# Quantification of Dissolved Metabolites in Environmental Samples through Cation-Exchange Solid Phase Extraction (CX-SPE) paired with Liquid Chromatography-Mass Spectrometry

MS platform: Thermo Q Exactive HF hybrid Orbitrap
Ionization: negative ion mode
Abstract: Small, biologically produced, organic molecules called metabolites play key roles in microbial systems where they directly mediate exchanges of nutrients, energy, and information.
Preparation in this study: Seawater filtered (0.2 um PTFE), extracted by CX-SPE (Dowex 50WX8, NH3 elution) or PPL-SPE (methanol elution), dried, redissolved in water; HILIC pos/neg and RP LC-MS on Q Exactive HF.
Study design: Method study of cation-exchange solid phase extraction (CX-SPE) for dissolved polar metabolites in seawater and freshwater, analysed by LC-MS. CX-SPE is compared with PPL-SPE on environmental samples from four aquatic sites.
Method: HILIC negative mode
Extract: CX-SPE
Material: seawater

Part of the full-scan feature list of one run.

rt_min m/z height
1.69 249.077 1.6e5
1.69 142.040 1.6e5
1.69 205.050 1.5e5
1.69 161.097 1.2e5
1.69 188.093 1.2e5
1.69 153.091 1.0e5
1.69 235.134 9.7e4
1.69 287.093 9.4e4
1.69 291.124 9.0e4
1.69 126.904 8.4e4
1.69 277.145 6.3e4
1.69 319.119 5.8e4
1.71 219.102 2.2e5
1.71 287.003 1.5e5
1.71 340.066 1.2e5
1.71 167.107 1.2e5
1.71 225.113 1.1e5
1.71 215.997 9.7e4
1.71 127.050 8.4e4
1.71 289.109 5.1e4
1.73 227.071 2.3e5
1.73 164.035 2.1e5
1.73 197.027 2.0e5
1.73 184.000 1.6e5
1.73 110.071 1.2e5
1.73 168.066 1.1e5
1.73 225.089 1.0e5
1.73 235.061 9.2e4
1.73 345.044 7.8e4
1.73 243.124 7.2e4
1.73 275.130 7.1e4
1.73 175.113 6.9e4
1.73 149.097 6.7e4
1.73 195.102 6.5e4
1.73 196.098 6.4e4
1.73 191.001 6.4e4
1.73 328.156 6.3e4
1.73 122.032 5.7e4
1.74 174.078 1.5e5
1.74 158.047 1.2e5
1.74 216.089 1.1e5
1.74 237.089 1.0e5
1.74 195.029 9.9e4
1.74 243.172 8.2e4
1.74 200.057 7.5e4
1.74 120.019 6.6e4
1.74 303.161 6.1e4
1.74 79.029 6.0e4
1.74 180.103 4.4e4
1.76 231.992 2.8e5
1.76 189.055 1.5e5
1.76 168.103 1.5e5
1.76 251.035 9.5e4
1.76 199.075 9.5e4
1.76 268.988 8.9e4
1.76 167.034 8.7e4
1.76 181.086 8.4e4
1.76 257.082 5.5e4
1.77 201.113 2.1e5
1.77 204.091 1.4e5
1.77 164.071 1.3e5
1.77 112.998 1.3e5
1.77 143.071 9.6e4
1.77 128.034 7.5e4
1.77 192.103 7.4e4
1.77 226.073 5.5e4
1.79 241.046 3.1e5
1.79 336.328 3.0e5
1.79 181.065 1.3e5
1.79 379.190 6.1e4
1.79 148.076 4.2e4
1.80 193.087 3.0e5
1.80 201.982 2.2e5
1.80 161.060 2.0e5
1.80 251.002 9.7e4
1.80 99.080 9.4e4
1.80 133.059 8.7e4
1.80 215.930 8.1e4
1.80 217.928 7.6e4
1.80 151.062 7.0e4
1.80 217.018 6.6e4
1.80 139.051 6.5e4
1.80 239.106 6.1e4
1.80 127.014 5.9e4
1.80 421.170 5.3e4
1.80 239.068 4.8e4
1.80 241.108 4.5e4
1.80 93.045 3.9e4
1.82 155.107 2.3e5
1.82 191.035 2.0e5
1.82 226.036 1.4e5
1.82 272.019 1.3e5
1.82 141.055 9.7e4
1.82 245.140 9.2e4
1.82 127.112 9.0e4
1.82 99.055 4.4e4
1.82 119.049 4.2e4
1.83 118.029 3.0e5
1.83 213.113 1.6e5
1.83 182.991 1.4e5
1.83 144.045 8.5e4
1.83 231.066 7.8e4
1.83 174.056 5.3e4
1.83 239.035 5.0e4
1.83 205.108 4.4e4
1.83 269.104 4.2e4
1.85 185.027 1.6e5
1.85 229.054 9.8e4
1.85 174.067 7.9e4
1.85 194.009 6.6e4
1.85 148.040 5.8e4
1.85 229.108 5.6e4
1.85 150.030 5.1e4
1.85 139.937 4.3e4
1.85 122.060 4.3e4
1.85 206.119 3.9e4
1.87 124.039 5.2e4
1.87 164.079 4.3e4
1.88 107.049 2.3e5
1.88 234.965 1.8e5
1.88 343.213 1.2e5
1.88 215.092 1.2e5
1.88 229.156 9.3e4
1.88 113.096 6.4e4
1.88 209.082 6.1e4
1.88 250.145 5.8e4
1.88 138.055 5.4e4
1.88 137.060 4.4e4
1.90 182.045 2.9e5
1.90 207.012 2.8e5
1.90 132.988 2.4e5
1.90 185.064 1.7e5
1.90 169.032 1.2e5
1.90 147.081 1.0e5
1.90 234.114 7.4e4
1.90 166.957 6.0e4
1.90 189.022 5.9e4
1.90 188.137 5.8e4
1.90 271.098 5.8e4
1.91 124.051 2.7e5
1.91 68.995 1.7e5
1.91 289.044 1.1e5
1.91 165.030 1.1e5
1.91 125.035 1.1e5
1.91 99.044 7.6e4
1.91 164.082 6.9e4
1.91 100.003 5.5e4
1.91 188.939 5.3e4
1.93 197.986 2.0e5
1.93 175.097 1.5e5
1.93 179.107 1.0e5
1.93 188.035 1.0e5
1.93 189.030 8.6e4
1.93 228.161 7.9e4
1.93 150.055 7.1e4
1.93 173.060 7.0e4
1.93 170.118 4.1e4
1.93 241.086 4.1e4
1.94 141.091 2.0e5
1.94 122.024 1.6e5
1.94 217.042 1.1e5
1.94 91.039 6.5e4
1.94 164.046 5.3e4
1.96 269.083 1.8e5
1.96 420.141 9.0e4
1.96 143.009 7.6e4
1.96 153.055 4.5e4
1.98 154.087 2.2e5
1.98 155.071 2.2e5
1.98 146.024 1.8e5
1.98 108.045 9.3e4
1.98 221.024 9.1e4
1.99 92.026 1.3e5
1.99 119.024 1.2e5
1.99 227.223 9.4e4
2.01 186.078 2.9e5
2.01 89.013 2.8e5
2.01 122.035 2.8e5
2.01 149.076 2.6e5
2.01 149.024 2.2e5
2.01 325.185 2.2e5
2.01 119.061 1.9e5
2.01 149.046 1.9e5
2.01 260.982 1.5e5
2.01 184.062 1.3e5
2.01 117.034 1.0e5
2.01 136.040 9.1e4
2.01 169.014 8.6e4
2.02 61.116 2.8e5
2.02 199.737 2.6e5
2.02 198.281 2.5e5
2.02 399.022 2.2e5
2.02 148.952 2.2e5
2.02 162.067 2.2e5
2.02 306.087 2.1e5
2.02 237.077 2.1e5
2.02 111.019 1.8e5
2.02 187.061 1.6e5
2.02 306.076 1.4e5
2.02 113.035 1.3e5
2.02 61.027 1.1e5
2.02 260.130 1.1e5
2.02 148.070 8.9e4
2.02 123.019 7.0e4
2.04 129.055 2.8e5
2.04 388.052 1.5e5
2.04 282.990 1.4e5
2.04 249.970 1.3e5
2.04 204.013 5.9e4
2.05 180.033 2.0e5
2.05 224.002 1.6e5
2.05 61.017 1.4e5
2.05 381.204 1.4e5
2.05 165.019 1.4e5
2.05 189.113 1.3e5
2.05 227.219 1.2e5
2.05 372.973 7.1e4
2.07 212.020 2.7e5
2.07 113.096 1.1e5
2.07 141.055 9.8e4
2.07 542.693 6.3e4
2.08 112.039 1.5e5
2.08 193.017 1.3e5
2.08 155.017 1.1e5
2.08 542.716 9.8e4
2.08 183.004 7.5e4
2.10 93.008 2.7e5
2.10 185.118 2.6e5
2.10 172.991 2.5e5
2.10 124.051 2.4e5
2.10 146.072 2.3e5
2.10 161.046 1.3e5
2.10 200.094 1.3e5
2.10 147.044 1.3e5
2.10 160.051 1.3e5
2.10 125.006 1.3e5
2.10 216.089 1.2e5
2.10 162.078 1.1e5
2.10 304.066 1.0e5
2.10 132.867 1.0e5
2.10 145.029 9.2e4
2.10 160.062 8.7e4
2.10 133.059 8.6e4
2.10 158.072 6.1e4
2.10 176.082 5.4e4
2.10 100.003 4.7e4
2.10 98.035 4.6e4
2.11 133.065 2.9e5
2.11 228.033 1.6e5
2.11 169.066 1.1e5
2.11 182.020 9.5e4
2.11 217.018 9.5e4
2.11 204.066 9.3e4
2.11 152.022 8.9e4
2.11 198.114 5.5e4
2.11 109.941 4.2e4
2.13 214.145 1.4e5
2.13 219.057 1.0e5
2.13 188.939 4.2e4
2.14 119.049 1.9e5
2.14 168.103 1.9e5
2.14 107.049 7.0e4
2.14 358.958 5.3e4
2.14 168.996 4.5e4
2.16 185.991 3.0e5
2.16 124.051 2.3e5
2.16 134.072 1.3e5
2.16 396.080 1.1e5
2.16 121.065 9.6e4
2.16 61.998 8.6e4
2.16 91.039 7.2e4
2.16 84.019 6.1e4
2.16 421.170 4.9e4
2.16 224.984 4.2e4
2.16 117.034 4.0e4
2.17 210.041 2.8e5
2.17 135.091 2.7e5
2.17 136.016 1.4e5
2.17 110.024 1.4e5
2.17 235.061 8.1e4
2.17 104.024 8.0e4
2.17 151.092 6.9e4
2.17 241.218 5.2e4
2.17 79.029 5.1e4
2.17 101.035 5.0e4
2.17 219.067 4.8e4
2.19 211.007 1.2e5
2.19 120.045 8.8e4
2.19 167.034 8.7e4
2.19 271.192 7.9e4
2.19 174.121 7.6e4
2.19 141.019 7.2e4
2.19 88.003 5.2e4
2.21 247.081 1.7e5
2.21 100.960 1.0e5
2.21 151.076 8.4e4
2.21 275.093 7.4e4
2.21 144.045 5.7e4
2.22 174.970 1.4e5
2.22 148.070 5.0e4
2.24 218.050 2.9e5
2.24 166.081 2.3e5
2.24 115.039 2.0e5
2.24 192.043 1.9e5
2.24 92.021 1.9e5
2.24 195.506 1.6e5
2.24 93.018 1.2e5
2.24 218.547 1.2e5
2.24 152.071 1.1e5
2.24 160.076 1.1e5
2.24 207.008 1.1e5
2.24 205.051 1.0e5
2.24 229.051 8.6e4
2.24 61.027 7.9e4
2.24 116.071 7.6e4
2.24 122.060 7.1e4
2.24 303.034 7.1e4
2.24 226.527 6.9e4
2.24 239.093 6.5e4
2.24 106.980 6.0e4
2.24 209.082 5.7e4
2.24 184.098 5.1e4
2.25 220.062 3.0e5
2.25 137.035 2.9e5
2.25 201.124 2.9e5
2.25 127.076 2.6e5
2.25 161.081 2.5e5
2.25 181.025 2.5e5
2.25 136.040 2.3e5
2.25 201.113 2.2e5
2.25 215.525 2.0e5
2.25 125.060 1.8e5
2.25 220.098 1.8e5
2.25 178.050 1.8e5
2.25 113.023 1.8e5
2.25 231.135 1.7e5
2.25 175.097 1.7e5
2.25 181.050 1.7e5
2.25 236.093 1.6e5
2.25 197.082 1.6e5
2.25 113.060 1.6e5
2.25 167.071 1.5e5
2.25 172.040 1.5e5
2.25 244.098 1.4e5
2.25 174.056 1.4e5
2.25 193.087 1.4e5
2.25 141.055 1.3e5
2.25 224.093 1.3e5
2.25 111.044 1.3e5
2.25 227.093 1.2e5
2.25 83.049 1.2e5
2.25 234.077 1.2e5
2.25 139.076 1.2e5
2.25 225.161 1.1e5
2.25 189.113 1.1e5
2.25 139.039 1.1e5
2.25 172.097 1.1e5
2.25 231.088 1.0e5
2.25 242.086 1.0e5
2.25 221.082 9.5e4
2.25 178.087 9.4e4
2.25 217.108 9.0e4
2.25 137.060 8.8e4
2.25 153.031 8.6e4
2.25 229.108 8.6e4
2.25 181.087 8.5e4
2.25 138.055 8.5e4
2.25 161.060 8.3e4
2.25 194.082 8.3e4
2.25 123.081 8.2e4
2.25 245.103 7.8e4
2.25 226.018 7.6e4
2.25 240.034 7.4e4
2.25 182.082 7.3e4
2.25 225.077 7.3e4
2.25 179.034 6.9e4
2.25 243.088 6.9e4
2.25 207.066 6.8e4
2.25 176.071 6.8e4
2.25 235.098 6.7e4
2.25 196.098 6.7e4
2.25 109.028 6.6e4
2.25 241.072 6.4e4
2.25 277.109 6.3e4
2.25 242.050 6.2e4
2.25 151.051 6.2e4
2.25 246.077 6.0e4
2.25 242.013 5.6e4
2.25 230.083 5.4e4
2.25 153.055 5.2e4
2.25 211.061 5.2e4
2.25 224.049 5.0e4
2.25 289.109 4.9e4
2.25 269.104 4.8e4
2.25 188.071 4.8e4
2.27 206.082 2.9e5
2.27 437.107 2.6e5
2.27 204.017 2.5e5
2.27 241.145 2.3e5
2.27 312.172 1.9e5
